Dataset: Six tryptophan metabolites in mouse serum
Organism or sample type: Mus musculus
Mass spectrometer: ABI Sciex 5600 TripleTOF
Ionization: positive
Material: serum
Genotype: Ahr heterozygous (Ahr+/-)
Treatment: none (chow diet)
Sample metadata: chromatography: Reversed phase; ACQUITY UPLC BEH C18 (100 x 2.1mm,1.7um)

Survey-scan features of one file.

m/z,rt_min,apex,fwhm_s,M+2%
188.070,6.43,9.2e2,10,-
125.095,6.43,7.1e2,10,-
232.985,6.43,6.6e2,18,-
659.367,6.43,5.0e2,16,-
225.111,6.43,3.6e2,16,-
183.099,6.43,3.0e2,10,-
538.819,6.43,3.0e2,13,-
119.087,6.43,1.3e2,18,-
561.306,6.43,1.1e2,18,-
335.125,6.48,4.0e2,101,-
959.553,6.48,3.9e2,18,-
130.064,6.48,3.3e2,21,-
595.335,6.48,2.9e2,23,-
887.031,6.48,2.7e2,13,-
117.934,6.48,2.1e2,135,-
602.343,6.48,2.0e2,26,-
393.209,6.48,1.9e2,23,-
571.798,6.48,1.6e2,13,-
186.956,6.48,1.5e2,23,-
301.138,6.48,1.1e2,28,-
153.091,6.48,1.1e2,21,-
114.970,6.48,1.0e2,23,-
393.296,6.48,9.5e1,23,-
115.963,6.48,7.9e1,26,-
360.211,6.52,4.9e2,21,-
624.336,6.52,1.6e2,23,-
124.086,6.52,1.1e2,26,-
131.929,6.52,9.2e1,39,-
929.542,6.56,4.3e2,10,-
179.106,6.56,3.0e2,16,-
650.869,6.56,2.7e2,10,-
671.873,6.56,2.6e2,10,-
400.289,6.56,2.3e2,13,-
627.331,6.56,2.0e2,18,-
454.286,6.56,2.0e2,18,-
476.268,6.56,2.0e2,18,-
303.177,6.61,9.5e2,13,-
185.115,6.61,5.5e2,10,-
682.864,6.61,1.9e2,10,-
714.416,6.61,1.5e2,23,-
532.811,6.61,1.5e2,10,-
594.857,6.61,1.4e2,18,-
207.100,6.61,1.3e2,21,-
721.422,6.65,8.2e2,23,-
112.955,6.65,5.9e2,145,-
388.208,6.65,5.1e2,13,-
531.802,6.65,3.2e2,21,-
465.232,6.65,3.1e2,18,-
608.339,6.65,1.8e2,18,-
350.224,6.65,1.3e2,18,-
706.400,6.69,2.5e2,23,-
663.872,6.69,2.0e2,18,-
217.105,6.69,1.7e2,47,-
586.359,6.69,1.5e2,18,-
60.044,6.69,1.2e2,148,-
509.820,6.74,3.2e2,10,-
307.085,6.74,1.6e2,21,-
783.436,6.78,6.6e2,10,-
664.376,6.78,4.7e2,10,-
565.353,6.78,4.1e2,16,-
602.846,6.78,1.9e2,26,-
209.116,6.78,1.9e2,39,-
251.124,6.78,1.7e2,16,-
195.913,6.78,1.7e2,28,-
129.052,6.78,1.2e2,28,-
116.070,6.78,9.9e1,41,-
143.958,6.78,9.5e1,54,-
257.137,6.78,8.4e1,34,-
832.492,6.82,7.8e2,13,-
943.559,6.82,5.2e2,16,-
241.143,6.82,3.6e2,18,-
285.131,6.82,3.5e2,36,-
122.095,6.82,3.0e2,21,-
784.449,6.82,3.0e2,16,-
719.409,6.82,3.0e2,28,-
405.759,6.82,2.9e2,16,-
706.902,6.82,2.6e2,26,-
657.873,6.82,2.6e2,36,-
414.266,6.82,2.2e2,23,-
208.944,6.82,2.2e2,57,-
727.904,6.82,1.9e2,23,-
571.355,6.82,1.7e2,26,-
181.085,6.82,1.7e2,21,-
470.620,6.82,1.3e2,18,-
158.961,6.87,9.7e2,186,-
642.873,6.87,5.4e2,16,-
761.940,6.87,5.0e2,26,-
587.331,6.87,4.9e2,16,-
713.912,6.87,2.5e2,39,-
193.083,6.87,2.1e2,21,-
281.135,6.87,1.5e2,28,-
236.940,6.87,1.5e2,47,-
183.101,6.91,8.3e2,13,-
259.153,6.91,6.8e2,8,-
137.095,6.91,4.3e2,16,-
399.258,6.91,3.5e2,10,-
587.338,6.91,3.2e2,26,-
245.077,6.91,2.2e2,18,-
119.085,6.91,2.1e2,28,-
165.090,6.91,1.7e2,21,-
173.078,6.91,1.4e2,57,-
944.040,6.95,3.8e2,16,-
151.073,6.95,2.5e2,21,-
774.942,6.95,2.4e2,16,-
265.104,6.95,2.1e2,13,-
516.823,6.95,1.9e2,36,-
888.007,6.95,1.3e2,21,-
698.402,6.99,6.8e2,16,-
830.477,6.99,4.4e2,13,-
620.886,6.99,3.1e2,16,-
325.221,6.99,3.0e2,13,-
538.809,6.99,2.8e2,26,-
96.960,6.99,2.7e2,70,-
929.034,6.99,2.7e2,16,-
655.732,6.99,2.7e2,23,-
483.274,6.99,2.3e2,21,-
461.293,6.99,2.2e2,18,-
895.018,6.99,2.2e2,10,-
844.475,6.99,1.5e2,16,-
190.932,6.99,1.5e2,106,-
185.115,6.99,1.3e2,21,-
126.962,6.99,1.2e2,44,-
55.934,6.99,1.0e2,26,-
149.023,6.99,1.0e2,23,-
753.938,7.04,6.2e2,18,-
594.344,7.04,4.5e2,23,-
713.405,7.04,3.9e2,41,-
516.828,7.04,3.7e2,21,-
576.344,7.04,2.4e2,26,-
887.017,7.04,2.4e2,18,-
572.359,7.04,2.3e2,26,-
236.938,7.04,2.2e2,21,-
676.422,7.04,2.2e2,13,-
581.687,7.04,1.9e2,16,-
488.305,7.04,1.6e2,36,-
239.125,7.04,1.6e2,18,-
781.949,7.04,1.4e2,13,-
128.950,7.04,1.3e2,137,-
393.294,7.04,1.2e2,16,-
182.961,7.04,1.0e2,13,-
249.185,7.04,9.3e1,23,-
53.844,7.04,7.8e1,18,-
335.023,7.08,3.8e2,16,-
245.138,7.08,2.9e2,10,-
394.197,7.08,2.1e2,13,-
213.111,7.08,1.9e2,21,-
539.304,7.12,7.9e2,10,-
243.101,7.12,3.5e2,10,-
155.106,7.12,3.0e2,18,-
824.980,7.12,2.8e2,34,-
618.706,7.12,2.1e2,21,-
942.049,7.12,2.0e2,16,-
769.942,7.12,1.3e2,21,-
235.095,7.17,8.4e2,16,-
809.472,7.17,5.2e2,16,-
683.420,7.17,2.0e2,18,-
886.010,7.17,1.7e2,23,-
738.089,7.17,1.4e2,13,-
193.084,7.17,1.0e2,13,-
650.381,7.21,3.9e2,28,-
460.311,7.21,2.7e2,13,-
443.284,7.21,2.5e2,10,-
984.070,7.21,1.5e2,21,-
525.328,7.21,1.0e2,23,-
301.119,7.25,3.6e2,13,-
693.089,7.25,2.5e2,16,-
55.008,7.25,1.8e2,106,-
562.349,7.25,1.6e2,13,-
71.929,7.25,1.2e2,10,-
865.005,7.30,4.2e2,21,-
369.247,7.30,1.9e2,10,-
479.244,7.30,1.8e2,10,-
825.478,7.30,1.7e2,18,-
729.776,7.30,1.6e2,13,-
880.013,7.34,2.3e2,34,-
766.800,7.34,1.8e2,16,-
705.410,7.38,7.6e2,28,-
321.131,7.38,7.1e2,13,-
760.946,7.38,5.9e2,18,-
920.540,7.38,5.7e2,13,-
976.073,7.38,5.0e2,16,-
789.117,7.38,4.1e2,10,-
140.067,7.38,4.0e2,8,-
599.370,7.38,2.7e2,10,-
976.576,7.43,1.0e3,16,-
935.541,7.43,7.7e2,8,-
937.212,7.43,4.7e2,13,-
991.076,7.43,3.8e2,16,-
937.539,7.43,3.0e2,26,-
999.075,7.43,2.7e2,18,-
677.410,7.43,2.0e2,13,-
509.291,7.47,1.1e3,10,-
287.055,7.47,1.1e3,13,-
872.517,7.47,9.0e2,16,-
928.043,7.47,5.3e2,28,-
872.011,7.47,4.7e2,26,-
794.493,7.47,4.6e2,13,-
673.416,7.47,3.4e2,16,-
530.333,7.47,2.0e2,18,-
895.545,7.51,6.7e2,16,-
155.106,7.51,6.5e2,10,-
816.977,7.51,6.2e2,16,-
802.464,7.51,2.5e2,18,-
873.539,7.51,2.4e2,28,-
197.115,7.56,7.5e2,13,-
927.543,7.60,8.2e2,16,-
299.145,7.60,4.9e2,18,-
715.447,7.60,4.6e2,16,-
984.082,7.60,4.3e2,18,-
927.870,7.60,2.7e2,21,-
959.899,7.60,2.2e2,28,-
853.275,7.64,6.7e2,13,-
816.475,7.64,6.2e2,31,-
797.992,7.64,5.8e2,10,-
873.018,7.64,5.3e2,16,-
848.514,7.64,4.5e2,28,-
969.585,7.64,3.6e2,23,-
742.449,7.64,3.0e2,18,-
824.495,7.64,2.9e2,18,-
773.470,7.64,2.8e2,13,-
678.084,7.64,2.7e2,28,-
117.934,7.64,2.1e2,44,-
983.578,7.69,7.8e2,16,-
825.752,7.69,6.2e2,13,-
821.497,7.69,3.9e2,31,-
914.553,7.69,3.9e2,16,-
964.572,7.69,3.8e2,18,-
826.508,7.69,2.9e2,34,-
905.543,7.73,4.6e2,13,-
992.593,7.73,4.6e2,21,-
937.073,7.73,4.3e2,8,-
881.540,7.73,2.8e2,16,-
960.579,7.73,2.7e2,16,-
96.960,7.73,2.5e2,181,-
894.812,7.73,2.2e2,18,-
964.082,7.73,2.0e2,21,-
979.585,7.77,2.4e2,28,-
901.549,7.77,1.7e2,36,-
938.564,7.81,2.5e2,23,-
975.574,7.81,2.4e2,34,-
992.358,7.81,1.9e2,28,-
922.209,7.81,1.6e2,10,-
963.580,7.86,2.8e2,26,-
361.219,7.86,2.7e2,18,-
860.517,7.86,1.8e2,26,-
921.562,7.86,1.6e2,13,-
479.281,7.90,7.0e2,18,-
959.562,7.90,3.0e2,18,-
971.796,7.90,2.9e2,31,-
996.588,7.90,2.8e2,23,-
927.562,7.90,2.7e2,18,-
950.085,7.90,1.6e2,21,-
927.775,7.90,1.6e2,18,-
902.156,7.90,1.6e2,16,-
978.097,7.90,1.6e2,18,-
934.062,7.90,1.4e2,13,-
905.154,7.90,1.4e2,13,-
949.575,7.94,3.6e2,28,-
838.517,7.94,2.2e2,23,-
949.980,7.94,1.9e2,10,-
841.515,7.94,1.9e2,16,-
974.786,7.94,1.8e2,16,-
980.600,7.94,1.7e2,34,-
974.591,7.99,5.3e2,23,-
953.587,7.99,4.6e2,21,-
971.587,7.99,4.3e2,18,-
870.292,7.99,3.6e2,16,-
925.818,7.99,3.4e2,18,-
786.484,7.99,3.2e2,16,-
814.506,7.99,3.2e2,16,-
999.591,7.99,3.1e2,10,-
932.349,7.99,3.0e2,26,-
897.549,7.99,3.0e2,18,-
897.804,7.99,2.7e2,13,-
814.754,7.99,2.6e2,18,-
980.855,7.99,2.5e2,23,-
895.547,7.99,2.5e2,28,-
893.548,7.99,2.5e2,44,-
842.514,7.99,2.3e2,18,-
998.811,7.99,2.3e2,13,-
842.265,7.99,2.3e2,13,-
996.604,7.99,2.3e2,28,-
759.468,7.99,2.2e2,10,-
947.559,7.99,2.2e2,36,-
786.735,7.99,2.1e2,18,-
927.168,7.99,2.0e2,18,-
919.783,7.99,1.9e2,16,-
920.555,7.99,1.9e2,21,-
892.528,7.99,1.9e2,18,-
944.049,7.99,1.9e2,16,-
975.812,7.99,1.8e2,18,-
943.979,7.99,1.7e2,13,-
969.183,7.99,1.5e2,18,-
994.614,7.99,1.4e2,21,-
952.835,7.99,1.4e2,16,-
223.094,7.99,1.2e2,18,-
990.799,8.03,2.1e2,18,-
971.991,8.03,2.1e2,13,-
987.099,8.03,1.7e2,26,-
968.590,8.03,1.7e2,21,-
949.378,8.03,1.7e2,18,-
870.035,8.03,1.7e2,21,-
949.777,8.03,1.6e2,13,-
851.731,8.03,1.2e2,18,-
982.589,8.07,3.1e2,44,-
915.550,8.07,1.8e2,23,-
873.940,8.07,1.7e2,10,-
975.324,8.07,1.5e2,21,-
842.781,8.07,1.5e2,21,-
882.532,8.07,1.5e2,18,-
947.816,8.07,1.3e2,13,-
56.011,8.07,1.1e2,28,-
895.952,8.07,1.1e2,13,-
918.368,8.12,2.2e2,16,-
948.571,8.12,1.9e2,39,-
55.008,8.12,1.8e2,47,-
939.572,8.12,1.6e2,26,-
964.782,8.12,1.5e2,18,-
938.181,8.12,1.5e2,21,-
68.993,8.12,8.5e1,28,-
523.306,8.16,6.3e2,21,-
227.127,8.16,5.7e2,13,-
109.100,8.16,4.4e2,13,-
155.105,8.16,4.1e2,13,-
960.586,8.16,2.4e2,18,-
962.588,8.16,2.4e2,28,-
918.561,8.16,2.2e2,34,-
962.789,8.16,2.1e2,16,-
311.146,8.20,6.1e2,13,-
405.245,8.20,3.9e2,21,-
367.021,8.20,3.7e2,21,-
416.994,8.20,3.1e2,21,-
985.009,8.20,3.0e2,21,-
940.778,8.20,2.3e2,16,-
932.568,8.20,1.9e2,13,-
989.807,8.20,1.8e2,18,-
963.395,8.20,1.7e2,21,-
921.551,8.20,1.6e2,10,-
962.075,8.20,1.6e2,13,-
896.157,8.20,1.3e2,23,-
995.096,8.20,1.3e2,13,-
283.151,8.25,9.9e2,16,-
980.769,8.25,2.5e2,18,-
259.094,8.25,1.5e2,16,-
987.782,8.25,1.3e2,34,-
997.602,8.29,2.8e2,23,-
989.598,8.29,2.7e2,18,-
973.584,8.29,2.2e2,39,-
351.015,8.29,2.1e2,26,-
933.556,8.29,1.7e2,13,-
217.104,8.29,1.2e2,31,-
567.333,8.33,9.1e2,16,-
987.605,8.33,5.2e2,18,-
965.586,8.33,4.9e2,21,-
984.597,8.33,3.3e2,16,-
967.576,8.33,2.7e2,23,-
309.201,8.33,2.7e2,10,-
281.135,8.33,2.5e2,18,-
208.943,8.33,2.3e2,39,-
323.058,8.33,2.3e2,16,-
450.272,8.33,2.0e2,18,-
959.579,8.33,1.8e2,16,-
950.914,8.33,1.5e2,18,-
113.962,8.33,1.5e2,47,-
124.086,8.33,1.3e2,28,-
236.938,8.33,1.3e2,23,-
973.777,8.38,2.4e2,16,-
190.932,8.38,1.8e2,36,-
61.039,8.38,1.7e2,269,-
157.121,8.46,1.1e3,8,-
568.335,8.46,2.3e2,10,-
449.270,8.51,7.9e2,18,-
307.086,8.51,3.1e2,8,-
141.958,8.51,2.3e2,106,-
126.962,8.51,1.5e2,31,-
199.130,8.51,1.1e2,18,-
128.950,8.51,1.0e2,28,-
266.127,8.59,9.7e2,13,-
121.100,8.59,8.7e2,10,-
318.652,8.63,9.4e2,16,-
611.359,8.63,9.3e2,16,-
273.901,8.63,9.3e2,13,-
331.208,8.63,7.9e2,21,-
233.541,8.63,7.3e2,16,-
272.142,8.63,7.3e2,13,-
274.993,8.63,6.9e2,13,-
298.068,8.63,6.5e2,13,-
305.067,8.63,5.7e2,13,-
626.149,8.63,5.5e2,13,-
313.159,8.63,5.3e2,21,-
302.073,8.63,5.1e2,13,-
344.099,8.63,4.2e2,13,-
143.054,8.63,2.9e2,13,-
337.049,8.63,1.7e2,13,-
124.963,8.68,9.3e2,16,-
56.011,8.68,1.5e2,119,-
253.143,8.72,4.5e2,28,-
359.100,8.72,1.9e2,13,-
345.187,8.72,1.2e2,23,-
237.104,8.76,3.8e2,21,-
